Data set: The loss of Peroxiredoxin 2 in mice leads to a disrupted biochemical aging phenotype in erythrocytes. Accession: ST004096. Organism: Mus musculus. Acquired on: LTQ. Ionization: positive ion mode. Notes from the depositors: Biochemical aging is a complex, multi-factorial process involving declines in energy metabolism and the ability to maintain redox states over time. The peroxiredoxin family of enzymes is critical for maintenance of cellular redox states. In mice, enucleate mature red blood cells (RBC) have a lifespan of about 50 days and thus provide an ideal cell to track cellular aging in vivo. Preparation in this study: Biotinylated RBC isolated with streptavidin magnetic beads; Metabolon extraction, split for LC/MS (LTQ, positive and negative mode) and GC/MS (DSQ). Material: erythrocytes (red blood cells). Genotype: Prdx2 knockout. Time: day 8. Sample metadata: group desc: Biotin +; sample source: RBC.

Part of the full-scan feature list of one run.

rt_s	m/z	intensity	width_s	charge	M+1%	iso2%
316	778.6	2.6e4	4	-	-	-
316	716.3	2.5e4	4	-	-	-
316	697.4	2.1e4	4	-	-	-
316	620.3	1.9e4	5	-	-	-
316	654.9	1.8e4	5	-	-	-
316	682.0	1.7e4	2	-	-	-
316	156.3	1.2e4	3	-	-	-
317	438.7	8.7e4	3	-	-	-
317	753.9	7.4e4	3	-	-	-
317	344.2	6.7e4	2	-	-	-
317	788.5	5.1e4	3	-	-	-
317	467.3	3.2e4	4	-	-	-
317	155.2	1.9e4	8	-	-	-
317	638.4	1.5e4	2	-	-	-
317	756.9	6.6e4	3	-	-	-
317	867.1	6.6e4	5	1	60	-
317	747.4	6.5e4	3	-	-	-
317	832.0	4.0e4	6	-	-	-
317	448.1	3.1e4	3	-	-	-
317	850.3	2.9e4	6	-	-	-
317	707.1	2.5e4	4	-	-	-
317	877.3	2.2e4	6	-	-	-
318	295.3	8.1e4	3	-	-	-
318	752.6	6.3e4	3	-	-	-
318	714.4	4.6e4	4	-	-	-
318	188.1	3.1e4	10	-	-	-
318	606.5	2.3e4	2	-	-	-
318	601.3	2.2e4	2	-	-	-
318	905.0	1.9e4	2	-	-	-
318	839.1	7.2e4	5	-	-	-
318	829.3	6.1e4	6	-	-	-
318	296.1	6.1e4	2	-	-	-
318	713.4	6.1e4	2	-	-	-
318	293.3	5.5e4	8	-	-	-
318	227.2	5.3e4	9	-	-	-
318	437.4	5.2e4	5	-	-	-
318	802.6	4.1e4	5	-	-	-
318	294.2	4.1e4	2	-	-	-
318	716.8	4.1e4	2	-	-	-
318	832.7	3.8e4	8	-	-	-
318	334.2	3.5e4	8	-	-	-
318	695.0	3.0e4	4	-	-	-
318	688.4	2.9e4	2	-	-	-
318	744.3	2.5e4	3	-	-	-
318	621.8	2.5e4	3	-	-	-
318	474.1	2.3e4	3	-	-	-
318	526.2	2.2e4	2	-	-	-
318	524.5	2.1e4	4	-	-	-
318	577.4	2.1e4	2	-	-	-
318	534.6	2.0e4	3	-	-	-
318	701.5	2.0e4	5	-	-	-
318	573.7	1.8e4	4	-	-	-
318	548.9	1.8e4	2	-	-	-
318	692.7	1.7e4	3	-	-	-
318	514.3	1.6e4	9	-	-	-
318	838.6	7.9e4	3	-	-	-
318	519.3	4.0e4	4	-	-	-
318	234.2	4.0e4	9	-	-	-
318	851.1	3.6e4	4	-	-	-
318	759.9	3.6e4	5	-	-	-
318	807.0	3.3e4	6	-	-	-
318	745.3	2.9e4	3	-	-	-
318	698.4	2.8e4	2	-	-	-
318	733.1	2.8e4	4	-	-	-
318	695.8	2.8e4	3	-	-	-
318	191.2	2.3e4	9	-	-	-
318	876.0	2.3e4	4	-	-	-
318	250.3	2.2e4	3	-	-	-
318	149.1	2.1e4	15	-	-	-
318	699.9	1.9e4	4	-	-	-
318	671.4	1.8e4	2	-	-	-
318	659.1	1.5e4	3	-	-	-
318	657.0	1.3e4	4	-	-	-
319	458.2	8.1e4	2	-	-	-
319	273.2	7.7e4	6	-	-	-
319	834.5	7.6e4	4	-	-	-
319	830.0	5.3e4	4	1	85	-
319	425.2	4.4e4	9	-	-	-
319	415.3	4.0e4	5	-	-	-
319	724.5	3.9e4	5	-	-	-
319	476.5	3.8e4	3	-	-	-
319	690.8	3.2e4	2	-	-	-
319	808.6	2.7e4	6	-	-	-
319	878.3	2.6e4	5	-	-	-
319	133.1	2.6e4	9	-	-	-
319	880.8	2.4e4	3	-	-	-
319	597.4	1.9e4	4	-	-	-
319	219.2	1.7e4	4	-	-	-
319	590.0	1.6e4	2	-	-	-
319	305.4	8.2e4	2	-	-	-
319	387.3	7.2e4	8	-	-	-
319	728.0	5.8e4	3	-	-	-
319	851.9	5.3e4	4	-	-	-
319	532.2	4.9e4	3	-	-	-
319	723.8	4.6e4	4	-	-	-
319	630.5	3.5e4	6	-	-	-
319	696.7	3.5e4	4	-	-	-
319	874.4	3.5e4	5	-	-	-
319	741.2	3.5e4	3	1	76	-
319	443.6	3.2e4	6	-	-	-
